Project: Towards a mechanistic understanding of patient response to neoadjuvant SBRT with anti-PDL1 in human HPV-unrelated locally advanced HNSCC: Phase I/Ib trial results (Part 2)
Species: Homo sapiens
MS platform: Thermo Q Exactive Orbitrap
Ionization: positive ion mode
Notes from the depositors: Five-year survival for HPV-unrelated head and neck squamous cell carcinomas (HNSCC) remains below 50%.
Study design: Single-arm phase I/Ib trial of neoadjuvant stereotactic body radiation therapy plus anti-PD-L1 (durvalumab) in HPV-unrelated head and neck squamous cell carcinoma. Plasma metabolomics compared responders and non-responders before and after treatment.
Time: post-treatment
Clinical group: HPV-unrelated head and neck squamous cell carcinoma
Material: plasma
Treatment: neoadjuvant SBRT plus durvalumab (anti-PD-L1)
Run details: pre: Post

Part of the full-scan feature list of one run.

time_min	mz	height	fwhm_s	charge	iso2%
0.56	190.979	2.0e6	2	-	-
0.56	149.953	1.2e6	2	-	-
0.56	192.976	1.1e6	2	-	-
0.56	151.950	6.7e5	2	-	-
0.56	194.975	6.6e5	2	-	-
0.57	315.941	7.0e5	4	-	-
0.57	286.942	5.4e5	3	-	-
0.57	245.915	5.1e5	3	-	-
0.57	271.916	4.3e5	1	-	-
0.58	91.542	6.3e5	3	-	-
0.59	73.532	8.6e6	2	-	-
0.59	110.009	8.3e6	3	1	13
0.59	265.015	3.7e6	2	1	29
0.59	82.014	3.6e6	3	1	13
0.59	241.999	2.2e6	2	1	26
0.59	129.020	1.7e6	3	1	-
0.59	223.989	1.2e6	3	-	-
0.59	71.029	9.2e5	3	-	-
0.59	353.946	7.5e5	2	1	29
0.59	141.006	6.9e5	3	-	-
0.59	95.545	6.0e5	3	-	-
0.59	270.964	4.7e5	3	-	-
0.59	299.962	4.6e5	2	-	-
0.59	410.950	4.3e5	3	-	-
0.59	182.033	4.1e5	3	-	-
0.60	151.035	5.7e7	3	1	14
0.60	94.045	4.9e7	3	1	-
0.60	82.537	4.0e7	3	1	-
0.60	123.040	3.5e7	3	1	13
0.60	128.019	1.6e7	3	1	13
0.60	239.966	9.6e6	3	1	13
0.60	95.044	7.6e6	3	-	-
0.60	280.993	7.1e6	3	1	13
0.60	152.036	6.6e6	2	1	5
0.60	100.024	6.4e6	3	1	12
0.60	83.536	5.9e6	3	-	-
0.60	83.037	5.0e6	3	-	-
0.60	94.545	5.0e6	3	-	-
0.60	164.067	4.2e6	3	1	16
0.60	124.041	3.9e6	3	1	-
0.60	257.977	3.7e6	3	1	14
0.60	141.051	3.0e6	3	1	14
0.60	83.039	2.3e6	3	-	-
0.60	192.062	2.3e6	3	1	14
0.60	216.950	1.9e6	3	1	14
0.60	369.924	1.8e6	3	1	14
0.60	169.046	1.4e6	3	-	-
0.60	74.531	1.2e6	3	-	-
0.60	146.030	9.4e5	2	1	16
0.60	118.035	8.2e5	3	1	19
0.60	234.961	7.5e5	3	-	-
0.60	274.914	6.8e5	4	-	-
0.60	458.855	6.8e5	3	-	-
0.60	198.940	6.5e5	3	-	-
0.60	165.051	5.5e5	3	-	-
0.60	157.170	4.3e5	4	-	-
0.60	114.558	4.2e5	4	-	-
0.60	105.003	4.1e5	2	-	-
0.60	167.013	8.5e7	2	1	1
0.60	125.986	7.6e7	3	1	-
0.60	143.997	2.9e7	2	1	1
0.60	97.991	1.8e7	3	1	1
0.60	255.944	1.5e7	2	1	2
0.60	139.018	1.5e7	2	1	-
0.60	84.960	6.9e6	4	-	-
0.60	147.113	6.6e6	3	1	-
0.60	296.970	6.4e6	2	1	-
0.60	208.039	4.8e6	4	1	-
0.60	232.928	3.8e6	2	-	-
0.60	102.970	3.6e6	4	-	-
0.60	214.917	3.3e6	2	-	-
0.60	116.002	3.0e6	2	-	-
0.60	94.547	2.7e6	4	-	-
0.60	130.086	2.5e6	3	1	-
0.60	273.954	2.1e6	2	-	-
0.60	120.981	1.9e6	2	-	-
0.60	385.901	1.9e6	2	1	-
0.60	171.006	1.5e6	4	-	-
0.60	185.023	1.5e6	3	-	-
0.60	129.979	1.4e6	4	-	-
0.60	133.097	1.1e6	3	-	-
0.60	307.953	1.0e6	2	-	-
0.60	266.927	1.0e6	2	-	-
0.60	162.007	9.1e5	3	-	-
0.60	74.032	8.7e5	3	-	-
0.60	250.938	7.6e5	2	-	-
0.60	344.875	7.3e5	2	-	-
0.60	103.032	7.0e5	2	-	-
0.60	259.937	6.3e5	2	-	-
0.60	116.071	6.1e5	3	-	-
0.60	140.002	5.6e5	3	-	-
0.60	396.885	5.4e5	1	-	-
0.60	97.534	5.3e5	2	-	-
0.60	284.938	5.0e5	1	-	-
0.60	147.990	4.9e5	4	-	-
0.60	181.028	4.8e5	2	-	-
0.60	213.018	4.7e5	4	-	-
0.60	231.065	4.7e5	2	-	-
0.60	180.044	4.4e5	2	-	-
0.60	437.911	4.4e5	1	-	-
0.60	168.010	4.4e5	2	-	-
0.61	102.034	1.3e8	2	1	2
0.61	90.526	1.2e8	2	1	2
0.61	81.520	6.2e7	2	-	-
0.61	70.013	1.9e7	3	-	-
0.61	79.018	1.8e7	3	-	-
0.61	99.531	1.3e7	4	-	-
0.61	111.039	1.2e7	3	-	-
0.61	102.535	1.1e7	2	-	-
0.61	122.547	9.6e6	2	-	-
0.61	91.027	7.6e6	2	-	-
0.61	82.022	3.5e6	2	-	-
0.61	282.905	2.9e6	2	-	-
0.61	88.023	2.6e6	4	-	-
0.61	156.077	2.1e6	3	-	-
0.61	102.532	1.7e6	2	-	-
0.61	323.931	1.3e6	2	-	-
0.61	334.914	1.2e6	2	-	-
0.61	83.517	1.1e6	2	-	-
0.61	111.541	9.5e5	2	-	-
0.61	412.862	9.2e5	2	-	-
0.61	91.524	8.3e5	2	-	-
0.61	79.520	8.0e5	3	-	-
0.61	480.849	7.9e5	2	-	-
0.61	70.514	7.4e5	3	-	-
0.61	82.019	7.1e5	2	-	-
0.61	464.872	7.0e5	1	-	-
0.61	104.523	4.5e5	2	-	-
0.61	474.833	4.3e5	2	-	-
0.61	72.009	4.1e5	1	-	-
0.61	152.947	3.0e6	2	-	-
0.61	350.892	3.0e6	2	-	-
0.61	193.974	2.9e6	2	-	-
0.61	418.879	2.0e6	2	-	-
0.61	486.866	1.5e6	2	-	-
0.61	204.957	9.2e5	2	-	-
0.61	170.958	8.1e5	2	-	-
0.61	548.837	6.9e5	1	-	-
0.61	402.902	6.4e5	2	-	-
0.61	616.825	5.3e5	1	-	-
0.61	109.042	4.8e5	2	-	-
0.61	434.853	4.4e5	1	-	-
0.61	366.866	4.3e5	2	-	-
0.61	470.889	4.1e5	2	-	-
0.62	288.921	1.1e7	2	1	1
0.62	220.934	9.9e6	2	1	-
0.62	356.909	3.9e6	2	1	-
0.62	304.895	3.6e6	2	1	10
0.62	272.944	1.6e6	2	1	15
0.62	554.854	9.8e5	2	-	-
0.62	622.841	7.5e5	1	-	-
0.62	690.828	7.5e5	1	-	-
0.62	340.931	7.2e5	2	-	-
0.62	236.908	5.3e5	2	-	-
0.62	758.816	5.0e5	1	-	-
0.62	826.803	4.1e5	1	-	-
0.63	424.896	3.8e6	2	1	-
0.63	492.883	2.6e6	2	-	-
0.63	440.870	1.9e6	2	-	-
0.63	560.871	1.9e6	2	1	-
0.63	372.883	1.6e6	2	-	-
0.63	628.858	1.6e6	1	-	-
0.63	185.115	1.6e6	4	1	-
0.63	508.857	1.3e6	2	-	-
0.63	696.845	1.2e6	1	1	-
0.63	576.845	1.0e6	1	-	-
0.63	644.832	8.9e5	1	1	-
0.63	712.820	8.5e5	1	-	-
0.63	764.833	8.1e5	1	-	-
0.63	408.919	6.6e5	2	-	-
0.63	780.807	6.6e5	1	-	-
0.63	832.820	6.1e5	1	-	-
0.63	320.869	4.8e5	2	-	-
0.63	848.794	4.2e5	1	-	-
0.63	456.844	4.1e5	1	-	-
0.63	191.077	1.5e6	2	-	-
0.63	169.095	8.3e5	2	-	-
0.63	327.051	5.6e5	2	-	-
0.63	301.141	5.5e5	4	1	-
0.63	177.061	5.3e5	2	-	-
0.63	135.003	5.3e5	3	-	-
0.63	200.040	4.9e5	2	-	-
0.64	226.951	7.2e7	2	1	1
0.64	158.964	2.1e7	2	1	1
0.64	362.926	1.3e7	2	1	2
0.64	430.913	1.1e7	2	1	2
0.64	378.900	1.1e7	2	1	7
0.64	446.887	9.3e6	2	1	7
0.64	498.900	7.0e6	2	1	4
0.64	294.939	6.8e6	2	1	1
0.64	514.874	5.8e6	2	1	8
0.64	566.888	4.8e6	2	1	-
0.64	582.862	4.3e6	2	1	8
0.64	650.849	3.6e6	2	1	9
0.64	462.861	3.6e6	2	1	13
0.64	175.119	3.5e6	4	1	-
0.64	634.875	3.5e6	2	1	-
0.64	718.836	3.0e6	2	-	-
0.64	702.863	2.8e6	2	1	-
0.64	530.848	2.4e6	1	1	17
0.64	786.824	2.2e6	1	-	-
0.64	598.836	1.9e6	1	1	16
0.64	770.850	1.9e6	2	-	-
0.64	666.823	1.8e6	1	1	13
0.64	734.811	1.7e6	1	1	-
0.64	854.811	1.6e6	2	1	-
0.64	838.837	1.3e6	2	-	-
0.64	189.160	1.2e6	2	1	-
0.64	802.798	1.1e6	1	-	-
0.64	922.799	9.6e5	1	-	-
0.64	870.786	8.8e5	1	-	-
0.64	906.825	7.2e5	2	-	-
0.64	410.847	7.0e5	1	-	-
0.64	938.773	5.9e5	1	-	-
0.64	396.871	5.5e5	1	-	-
0.64	219.083	5.2e5	2	-	-
0.64	178.059	4.7e5	2	-	-
0.64	176.936	4.2e5	2	-	-
0.64	90.977	4.6e7	2	1	-
0.64	242.925	4.4e7	2	1	7
0.64	258.899	1.1e7	2	1	14
0.64	122.924	8.3e6	2	-	-
0.64	106.950	7.2e6	2	-	-
0.64	310.912	6.8e6	2	1	8
0.64	174.938	6.4e6	2	-	-
0.64	394.874	4.2e6	2	-	-
0.64	326.886	2.8e6	2	-	-
0.64	190.912	2.1e6	2	-	-
0.64	274.873	1.7e6	2	-	-
0.64	124.923	1.1e6	2	-	-
0.64	692.832	7.3e5	1	-	-
0.64	760.819	6.6e5	1	-	-
0.64	682.798	6.0e5	2	-	-
0.64	750.786	5.6e5	1	-	-
0.64	818.773	5.4e5	1	-	-
0.64	108.949	5.2e5	2	-	-
0.64	614.812	5.1e5	2	-	-
0.64	197.101	5.1e5	2	-	-
0.64	132.003	5.0e5	2	-	-
0.64	342.860	4.6e5	1	-	-
0.65	216.923	1.3e7	1	-	-
0.65	232.896	1.1e7	1	-	-
0.65	218.920	4.1e6	1	-	-
0.65	436.858	2.8e6	1	-	-
0.65	420.884	2.5e6	1	-	-
0.65	488.872	1.6e6	1	-	-
0.65	572.833	1.4e6	1	-	-
0.65	556.859	1.1e6	1	-	-
0.65	640.820	1.0e6	1	-	-
0.65	112.896	4.1e6	2	-	-
0.65	225.034	1.9e6	1	-	-
0.65	114.893	1.3e6	2	-	-
0.65	134.019	1.1e6	1	-	-
0.65	150.014	7.0e5	1	-	-
0.66	104.107	3.9e7	1	1	-
0.66	90.055	1.4e7	2	1	-
0.66	80.948	1.2e7	2	-	-
0.66	96.922	8.0e6	2	-	-
0.66	82.945	4.6e6	2	-	-
0.66	191.040	4.2e6	2	1	-
0.66	98.919	2.4e6	2	-	-
0.66	256.820	2.1e6	1	-	-
0.66	272.794	2.0e6	1	-	-
0.66	254.823	1.8e6	1	-	-
0.66	138.906	1.8e6	2	-	-
0.66	207.014	1.6e6	2	-	-
0.66	270.797	1.4e6	1	-	-
0.66	140.903	1.3e6	2	-	-
0.66	185.032	1.1e6	2	-	-
0.66	274.791	1.0e6	1	-	-
0.66	164.029	8.1e5	2	-	-
0.66	170.854	7.4e5	1	-	-
0.66	106.050	7.2e5	2	-	-
0.66	286.771	7.1e5	1	-	-
0.66	177.025	5.4e5	2	-	-
0.66	248.998	5.3e5	1	-	-
0.66	169.986	4.5e5	2	-	-
0.66	162.112	1.8e8	1	1	-
0.66	203.052	1.1e8	2	1	1
0.66	114.066	2.3e7	2	1	-
0.66	219.026	1.5e7	2	1	7
0.66	383.115	1.2e7	1	1	-
0.66	147.076	1.1e7	2	1	-
0.66	130.050	6.8e6	2	1	-
0.66	261.011	6.3e6	1	1	29
0.66	76.076	5.1e6	1	-	-
0.66	318.969	4.3e6	1	-	-
0.66	169.058	3.8e6	2	1	-
0.66	136.048	3.8e6	1	-	-
0.66	148.060	3.1e6	2	1	-
0.66	120.065	2.7e6	1	-	-
0.66	320.966	2.6e6	1	-	-
0.66	196.865	2.0e6	1	-	-
0.66	198.862	2.0e6	1	-	-
0.66	376.928	1.9e6	1	-	-
0.66	214.836	1.8e6	1	-	-
0.66	378.925	1.7e6	1	-	-
0.66	499.032	1.7e6	1	-	-
0.66	334.943	1.6e6	1	-	-
0.66	212.839	1.6e6	1	-	-
0.66	276.985	1.2e6	2	-	-
0.66	288.768	9.8e5	1	-	-
0.66	76.039	8.7e5	8	-	-
0.66	192.024	8.3e5	1	-	-
0.66	154.880	7.4e5	1	-	-
0.66	200.859	6.6e5	1	-	-
0.66	84.044	6.4e5	5	-	-
0.66	230.810	5.9e5	1	-	-
0.66	102.054	5.4e5	2	-	-
0.66	278.982	5.2e5	1	-	-
0.66	126.022	5.1e5	1	-	-
0.66	151.048	4.9e5	2	-	-
0.66	164.930	4.9e5	2	-	-
0.66	214.006	4.9e5	1	-	-
0.66	290.765	4.8e5	1	-	-
0.66	241.030	4.7e5	4	-	-
0.66	228.813	4.6e5	1	-	-
0.66	156.877	4.6e5	1	-	-
0.66	176.103	4.4e5	2	-	-
0.66	172.851	4.4e5	1	-	-
0.66	142.948	4.2e5	2	-	-
0.67	130.109	2.3e7	2	1	-
0.67	132.077	1.9e7	2	1	-
0.67	244.079	4.7e6	2	-	-
0.67	129.066	4.5e6	2	1	-
0.67	198.097	3.8e6	1	-	-
0.67	80.049	3.3e6	3	1	-
0.67	193.155	2.8e6	1	-	-
0.67	140.068	2.7e6	1	-	-
0.67	441.074	2.1e6	1	-	-
0.67	247.187	1.9e6	1	-	-
0.67	74.096	1.6e6	2	-	-
0.67	85.028	1.5e6	1	-	-
0.67	156.042	1.2e6	1	-	-
0.67	145.049	9.5e5	1	-	-
0.67	180.087	9.2e5	1	-	-
0.67	323.011	6.5e5	2	-	-
0.67	127.039	5.8e5	1	-	-
0.67	146.117	3.2e6	1	-	-
0.67	359.043	2.7e6	4	1	-
0.67	375.017	1.9e6	3	-	-
0.67	673.115	1.1e6	2	-	-
0.67	517.125	1.1e6	3	1	-
0.67	539.106	1.0e6	1	-	-
0.67	122.027	7.8e5	2	-	-
0.67	417.002	6.8e5	1	-	-
0.67	257.074	5.7e5	3	-	-
0.67	432.976	4.7e5	2	-	-
0.68	116.070	4.5e7	2	1	-
0.68	353.035	5.0e6	4	-	-
0.68	70.065	2.3e6	1	-	-
0.68	239.063	2.0e6	3	1	-
0.68	651.134	1.8e6	2	-	-
0.68	667.108	9.1e5	2	1	-
0.68	205.119	6.2e5	2	-	-
0.68	689.090	5.8e5	2	-	-
0.68	255.037	5.5e5	3	-	-
0.68	369.009	4.4e5	4	-	-
0.68	293.097	4.9e8	2	1	2
0.68	315.079	2.2e8	6	1	2
0.68	118.086	1.1e8	3	1	9
0.68	204.123	1.0e8	2	1	1
0.68	331.053	3.7e7	2	1	6
0.68	160.133	1.6e7	2	1	-
0.68	217.082	7.5e6	2	1	-
0.68	249.108	7.2e6	2	1	-
0.68	160.060	7.1e6	2	1	-
0.68	629.152	5.0e6	2	1	6
0.68	235.092	4.8e6	17	-	-
0.68	607.170	2.2e6	2	1	-
0.68	102.128	1.9e6	2	-	-
0.68	645.126	1.9e6	2	1	10
0.68	102.055	1.6e6	2	-	-
0.68	585.188	1.2e6	2	-	-
0.68	144.102	1.0e6	2	-	-
0.68	188.128	1.0e6	1	-	-
0.68	248.149	9.8e5	1	-	-
0.68	102.066	9.4e5	2	-	-
0.68	121.966	8.2e5	1	-	-
0.68	307.112	8.1e5	1	-	-
0.68	148.097	6.7e5	2	-	-
0.68	88.039	6.3e5	7	-	-
0.68	88.112	5.8e5	1	-	-
0.68	103.955	4.5e5	1	-	-
0.68	178.086	4.4e5	1	-	-
0.68	134.027	4.3e5	1	-	-
0.68	623.143	4.2e5	2	-	-
0.69	132.102	8.2e7	1	1	-
0.69	86.096	2.6e7	1	1	-
0.69	72.081	2.5e7	1	1	-
0.69	182.081	1.9e7	1	1	-
0.69	166.086	1.8e7	2	1	-
0.69	169.035	1.1e7	1	1	-
0.69	229.154	8.1e6	1	1	-
0.69	144.982	7.3e6	1	1	43
0.69	150.058	6.2e6	1	1	-
0.69	136.076	6.2e6	2	1	-
0.69	218.138	6.0e6	1	1	-
0.69	165.055	4.3e6	1	1	-
0.69	137.046	2.3e6	1	-	-
